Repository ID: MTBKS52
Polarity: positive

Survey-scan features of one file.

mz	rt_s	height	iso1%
135.947	32	9.1e0	-
118.951	33	9.1e0	-
258.896	34	6.1e0	-
143.965	36	1.7e1	-
142.966	36	1.4e1	-
114.077	36	5.6e0	-
182.973	38	9.1e0	-
128.953	39	1.9e1	-
145.938	39	1.7e1	-
142.973	40	1.1e1	-
146.169	41	3.2e1	-
156.018	42	1.4e1	-
244.881	42	3.2e1	-
271.952	42	2.7e1	-
615.873	42	2.0e1	-
145.944	42	1.7e1	-
187.088	42	1.3e1	-
704.789	42	1.0e1	-
102.552	42	9.4e0	-
303.080	42	8.1e0	-
100.027	43	4.6e1	-
441.882	43	4.4e1	-
131.044	43	3.9e1	-
498.911	43	3.1e1	-
105.005	43	2.9e1	-
117.948	43	2.5e1	-
241.006	43	2.2e1	-
115.992	43	2.0e1	-
555.862	43	3.7e1	-
133.004	43	2.6e1	-
265.937	43	1.8e1	-
145.039	44	1.4e1	-
125.042	44	8.1e0	-
153.952	44	8.4e0	-
1023.535	46	3.4e1	-
512.790	46	2.8e1	-
1117.488	47	4.5e1	-
1074.507	47	4.4e1	-
1244.412	48	4.6e1	-
210.889	48	4.5e1	-
989.549	48	4.3e1	-
990.540	48	4.3e1	-
1051.506	48	4.2e1	-
1058.450	48	3.5e1	-
120.068	51	3.8e1	-
403.954	51	6.1e0	-
203.054	52	4.6e1	-
118.091	53	2.5e1	-
115.043	56	3.7e1	-
129.060	56	3.2e1	-
157.016	56	2.9e1	-
115.039	56	2.7e1	-
204.089	56	2.6e1	-
475.187	56	1.8e1	-
541.650	57	4.4e1	-
109.031	57	3.9e1	-
112.053	57	3.5e1	-
432.174	57	2.7e1	-
1067.313	57	2.5e1	-
448.172	57	3.6e1	-
136.065	57	3.6e1	-
577.109	58	3.8e1	-
776.128	58	3.4e1	-
370.078	58	3.2e1	-
673.183	58	2.8e1	-
859.125	59	3.8e1	-
368.012	59	2.1e1	-
495.021	59	4.3e1	-
363.002	59	1.7e1	-
219.028	60	1.2e1	-
519.011	60	7.4e0	-
460.212	61	3.8e1	-
463.085	61	1.6e1	-
143.038	61	1.7e1	-
602.086	61	1.2e1	-
531.066	62	2.4e1	-
440.014	62	7.1e0	-
205.959	62	3.3e1	-
362.001	62	1.1e1	-
174.894	63	9.1e0	-
365.103	64	3.8e1	-
259.960	64	1.2e1	-
143.957	64	7.1e0	-
511.954	64	5.1e0	-
157.015	64	2.9e1	-
210.946	64	1.1e1	-
259.967	65	1.0e1	-
138.059	66	1.7e1	-
368.002	66	1.3e1	-
116.076	66	7.1e0	-
205.957	66	2.5e1	-
129.022	66	1.7e1	-
265.025	66	1.6e1	-
130.973	66	1.1e1	-
322.975	67	3.8e1	-
145.054	67	8.1e0	-
359.948	67	8.1e0	-
161.049	67	8.1e0	-
349.086	67	7.1e0	-
434.019	67	7.1e0	-
279.044	68	9.1e0	-
139.040	68	2.3e1	-
147.073	68	1.5e1	-
158.960	68	1.1e1	-
159.951	68	1.0e1	-
189.043	69	2.5e1	-
111.042	70	8.1e0	-
148.061	71	2.1e1	-
405.997	71	7.1e0	-
396.043	71	1.3e1	-
466.001	72	6.1e0	-
134.054	72	5.3e0	-
259.970	72	2.0e1	-
128.955	73	2.0e1	-
130.973	73	1.7e1	-
143.962	73	1.0e1	-
277.109	74	3.2e1	-
189.041	74	3.1e1	-
174.079	74	1.6e1	-
514.136	74	7.1e0	-
102.096	74	1.4e1	-
201.960	74	6.0e0	-
245.001	75	1.1e1	-
152.060	75	3.4e1	-
127.042	75	1.3e1	-
104.112	76	2.0e1	-
101.023	77	9.2e0	-
273.987	77	1.3e1	-
356.155	77	1.2e1	-
241.983	77	1.2e1	-
157.017	78	2.9e1	-
129.027	78	1.6e1	-
114.077	78	6.1e0	-
217.946	78	5.6e0	-
308.099	78	3.4e1	-
136.064	78	3.0e1	-
277.033	79	4.5e1	-
161.095	79	4.4e1	-
127.037	79	7.1e0	-
357.934	79	6.1e0	-
128.956	79	1.7e1	-
124.044	79	1.6e1	-
135.946	79	6.1e0	-
261.060	80	1.5e1	-
113.966	81	3.0e1	-
263.024	81	2.6e1	-
113.026	81	2.5e1	-
104.108	81	1.8e1	-
141.017	81	1.6e1	-
113.965	82	2.8e1	-
115.042	83	1.6e1	-
158.966	84	2.7e1	-
145.929	84	6.1e0	-
134.044	84	1.1e1	-
203.044	84	5.6e0	-
143.964	85	1.4e1	-
123.057	85	8.4e0	-
227.016	87	3.3e1	-
257.950	87	1.3e1	-
364.069	87	1.2e1	-
463.988	88	3.1e1	-
123.010	88	3.0e1	-
322.589	88	2.3e1	-
406.157	88	3.9e1	-
130.053	88	1.6e1	-
104.109	88	9.1e0	-
106.053	88	7.1e0	-
230.991	89	3.8e1	-
323.092	89	1.6e1	-
193.038	89	1.5e1	-
874.955	89	1.1e1	-
287.980	89	3.0e1	-
187.115	89	2.0e1	-
147.030	90	4.3e1	-
348.074	90	3.3e1	-
263.966	90	2.6e1	-
102.091	90	2.2e1	-
335.945	90	2.8e1	-
175.110	90	1.8e1	-
188.095	91	1.4e1	-
155.008	92	1.7e1	-
104.112	93	1.1e1	-
158.001	93	8.1e0	-
381.075	93	7.4e0	-
143.962	94	1.8e1	-
170.084	94	1.7e1	-
538.122	94	1.2e1	-
113.968	94	3.5e1	-
130.052	95	3.3e1	-
102.092	95	1.5e1	-
696.102	95	6.0e0	-
130.970	95	2.1e1	-
114.076	95	6.1e0	-
538.139	96	1.2e1	-
322.594	96	3.8e1	-
348.074	96	7.1e0	-
158.966	97	2.9e1	-
514.142	97	2.5e1	-
128.957	97	1.3e1	-
643.179	98	3.7e1	-
121.069	98	1.2e1	-
182.084	98	2.0e1	-
142.974	99	1.7e1	-
166.063	100	2.7e1	-
142.964	100	8.1e0	-
158.965	100	2.8e1	-
135.949	100	9.1e0	-
104.107	101	6.6e0	-
229.157	102	6.1e0	-
130.050	103	2.6e1	-
330.069	103	2.1e1	-
347.878	103	5.7e0	-
169.016	104	9.1e0	-
130.971	105	1.6e1	-
185.951	105	1.5e1	-
115.960	105	6.1e0	-
102.097	107	2.0e1	-
348.075	108	9.7e0	-
143.960	108	1.4e1	-
145.938	108	1.2e1	-
145.967	108	9.0e0	-
158.967	110	4.3e1	-
155.007	110	1.8e1	-
267.060	110	7.1e0	-
185.945	111	6.1e0	-
229.161	111	3.0e1	-
123.047	112	4.4e1	-
229.157	112	3.6e1	-
471.050	112	1.3e1	-
130.053	112	4.2e1	-
119.051	112	3.0e1	-
189.961	112	2.7e1	-
269.569	112	9.1e0	-
207.964	112	8.1e0	-
328.152	113	1.8e1	-
115.965	115	7.1e0	-
139.970	116	7.6e0	-
145.926	117	9.1e0	-
201.008	118	6.1e0	-
121.068	118	1.2e1	-
411.008	118	1.2e1	-
102.096	119	1.2e1	-
130.059	119	1.1e1	-
115.962	119	6.1e0	-
128.956	120	2.0e1	-
703.134	120	1.0e1	-
139.033	120	7.1e0	-
163.103	120	6.1e0	-
130.974	120	2.3e1	-
153.081	120	1.1e1	-
112.962	120	8.1e0	-
117.937	120	6.1e0	-
111.977	120	5.8e0	-
233.156	121	3.6e1	-
116.071	121	2.3e1	-
447.212	122	9.1e0	-
155.008	124	3.1e1	-
116.067	124	9.1e0	-
193.928	125	5.2e0	-
184.065	127	2.1e1	-
139.968	127	9.1e0	-
121.127	127	6.1e0	-
114.973	128	1.4e1	-
102.094	129	1.8e1	-
130.970	130	3.0e1	-
201.012	130	1.0e1	-
158.964	130	4.3e1	-
158.011	131	1.2e1	-
221.088	132	1.3e1	-
145.936	132	9.1e0	-
169.013	132	5.1e0	-
208.947	132	6.1e0	-
268.114	133	9.1e0	-
139.968	135	6.1e0	-
158.007	135	1.6e1	-
203.144	136	3.4e1	-
155.004	136	2.7e1	-
186.959	136	1.9e1	-
139.991	136	6.1e0	-
193.932	136	7.1e0	-
128.956	137	3.0e1	-
143.968	138	1.1e1	-
102.013	139	6.1e0	-
128.952	139	2.6e1	-
189.129	140	2.7e1	-
120.085	140	7.1e0	-
114.978	141	1.3e1	-
156.974	141	9.1e0	-
130.007	141	6.1e0	-
130.968	142	2.8e1	-
185.989	142	1.1e1	-
145.960	142	7.1e0	-
111.019	143	1.4e1	-
111.983	144	8.1e0	-
185.986	146	1.3e1	-
107.072	147	6.5e0	-
187.069	147	1.7e1	-
143.963	149	1.0e1	-
139.967	150	6.1e0	-
186.963	150	1.5e1	-
114.977	150	1.1e1	-
142.967	150	8.7e0	-
149.953	152	5.5e0	-
158.963	153	4.7e1	-
149.062	153	2.9e1	-
434.170	153	3.0e1	-
338.102	153	2.2e1	-
115.964	153	1.0e1	-
112.963	153	1.0e1	-
142.964	154	1.1e1	-
114.075	154	6.1e0	-
434.162	156	2.8e1	-
139.968	156	6.1e0	-
128.955	157	2.6e1	-
102.028	157	8.1e0	-
155.002	157	3.0e1	-
130.057	158	7.1e0	-
404.155	158	3.1e1	-
371.004	159	1.2e1	-
186.959	159	1.9e1	-
130.014	159	6.1e0	-
186.962	160	2.3e1	-
195.130	160	1.5e1	-
156.969	160	7.1e0	-
158.007	161	2.1e1	-
107.069	163	6.1e0	-
102.091	163	1.9e1	-
128.952	164	2.5e1	-
112.015	164	1.1e1	-
112.965	165	7.6e0	-
406.168	166	6.1e0	-
159.032	167	1.7e1	-
182.985	167	1.1e1	-
186.960	168	1.8e1	-
102.093	168	2.1e1	-
117.942	168	1.1e1	-
110.021	169	8.1e0	-
115.969	169	8.1e0	-
102.090	171	2.4e1	-
132.105	171	1.3e1	-
111.021	172	1.7e1	-
155.008	173	2.1e1	-
185.992	173	1.3e1	-
114.971	173	1.0e1	-
139.028	173	8.1e0	-
137.978	173	6.8e0	-
117.940	175	6.7e0	-
135.102	176	1.1e1	-
182.985	176	1.1e1	-
201.011	177	1.1e1	-
130.967	177	3.4e1	-
155.004	177	2.2e1	-
100.506	177	8.9e0	-
110.021	177	8.1e0	-
102.016	179	7.1e0	-
155.006	179	2.5e1	-
143.959	179	1.0e1	-
111.972	179	8.1e0	-
130.972	180	3.0e1	-
142.963	180	1.0e1	-
102.094	181	2.5e1	-
128.956	182	3.0e1	-
139.965	182	1.1e1	-
140.954	182	6.1e0	-
130.968	183	2.8e1	-
111.021	184	2.2e1	-
111.992	184	9.7e0	-
114.979	186	1.1e1	-
229.157	186	3.6e1	-
100.509	187	1.3e1	-
318.176	187	1.1e1	-
116.072	187	7.1e0	-
117.936	188	1.0e1	-
107.072	188	5.6e0	-
102.091	189	2.6e1	12
130.968	192	2.6e1	-
209.093	192	1.8e1	-
114.973	192	1.1e1	-
114.074	193	8.1e0	-
154.963	194	7.8e0	-
116.072	194	6.1e0	-
599.168	195	1.8e1	-
112.964	195	5.1e0	-
110.026	195	8.1e0	-
155.002	196	2.8e1	-
114.973	197	1.1e1	-
201.010	197	1.6e1	-
100.513	197	1.2e1	-
155.007	198	2.4e1	-
374.232	198	1.2e1	-
128.954	199	3.2e1	-
117.940	199	8.1e0	-
130.971	199	2.7e1	-
139.964	199	7.1e0	-
102.095	200	2.3e1	-
158.001	201	1.7e1	-
114.076	201	1.0e1	-
111.986	201	9.0e0	-
115.960	202	8.7e0	-
190.057	202	1.1e1	-
